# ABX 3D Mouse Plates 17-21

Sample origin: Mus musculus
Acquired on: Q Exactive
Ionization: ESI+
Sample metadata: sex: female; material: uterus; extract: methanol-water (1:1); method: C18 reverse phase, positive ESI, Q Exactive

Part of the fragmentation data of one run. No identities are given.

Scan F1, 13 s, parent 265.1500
strong (>30%): 218.984
medium (5-30%): 219.984 200.973 122.071 237.029 242.000 190.989
weak (<5%): 255.039

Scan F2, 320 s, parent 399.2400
strong (>30%): 55.055 79.055 81.070 149.060 83.086 247.990

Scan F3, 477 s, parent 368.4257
strong (>30%): 368.425
medium (5-30%): 71.086 323.274 145.647 134.779 64.648
weak (<5%): 52.600

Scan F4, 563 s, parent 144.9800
strong (>30%): 121.966
medium (5-30%): 62.929 103.955
weak (<5%): 144.982

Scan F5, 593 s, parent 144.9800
strong (>30%): 121.966
medium (5-30%): 62.929 103.956
weak (<5%): 144.982

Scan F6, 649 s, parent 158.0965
strong (>30%): 158.097 90.977
medium (5-30%): 102.091

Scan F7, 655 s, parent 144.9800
strong (>30%): 121.966
medium (5-30%): 62.929 103.956
weak (<5%): 144.982

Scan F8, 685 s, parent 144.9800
strong (>30%): 121.966
medium (5-30%): 62.929 103.956
weak (<5%): 144.982
